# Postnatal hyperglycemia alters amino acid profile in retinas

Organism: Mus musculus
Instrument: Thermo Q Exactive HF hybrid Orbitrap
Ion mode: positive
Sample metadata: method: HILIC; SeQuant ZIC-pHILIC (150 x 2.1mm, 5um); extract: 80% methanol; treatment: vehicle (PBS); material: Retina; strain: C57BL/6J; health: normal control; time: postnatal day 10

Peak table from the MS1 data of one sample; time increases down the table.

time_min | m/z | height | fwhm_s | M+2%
11.79 | 492.1537 | 1.2e5 | 12 | -
11.79 | 104.3638 | 1.0e5 | 14 | -
11.79 | 736.3004 | 5.9e4 | 16 | -
11.81 | 166.0263 | 4.1e5 | 19 | -
11.81 | 184.2530 | 2.8e5 | 9 | -
11.81 | 381.1028 | 2.2e5 | 16 | -
11.81 | 79.0423 | 1.5e5 | 12 | -
11.81 | 157.0800 | 1.5e5 | 7 | -
11.81 | 860.5803 | 1.3e5 | 16 | -
11.81 | 892.2809 | 1.2e5 | 18 | -
11.84 | 287.1364 | 4.2e5 | 13 | -
11.84 | 82.0658 | 3.9e5 | 16 | -
11.84 | 367.0111 | 2.5e5 | 12 | -
11.84 | 222.7958 | 1.7e5 | 19 | -
11.84 | 167.0484 | 1.4e5 | 10 | -
11.86 | 514.1356 | 1.8e5 | 12 | -
11.88 | 87.0596 | 4.5e5 | 15 | -
11.88 | 183.8921 | 2.6e5 | 21 | -
11.88 | 263.0498 | 2.0e5 | 32 | -
11.88 | 367.2679 | 2.0e5 | 10 | -
11.88 | 207.0584 | 1.0e5 | 11 | -
11.88 | 485.1291 | 6.9e4 | 7 | -
11.88 | 284.0321 | 5.5e4 | 16 | -
11.90 | 335.1146 | 4.2e5 | 10 | -
11.90 | 395.1611 | 2.8e5 | 23 | -
11.90 | 102.1283 | 2.4e5 | 19 | -
11.90 | 184.2545 | 2.0e5 | 6 | -
11.90 | 264.0471 | 1.6e5 | 32 | -
11.90 | 345.1052 | 1.5e5 | 15 | -
11.90 | 351.1094 | 1.5e5 | 10 | -
11.90 | 285.1189 | 9.7e4 | 16 | -
11.93 | 410.1796 | 4.7e5 | 10 | -
11.93 | 185.0315 | 2.1e5 | 8 | -
11.93 | 339.0924 | 1.6e5 | 10 | -
11.93 | 98.0605 | 9.0e4 | 13 | -
11.93 | 904.7585 | 5.2e4 | 14 | -
11.93 | 361.0746 | 4.8e4 | 8 | -
11.96 | 194.0843 | 1.2e5 | 31 | -
11.96 | 135.0418 | 1.0e5 | 12 | -
11.96 | 421.1108 | 9.7e4 | 10 | -
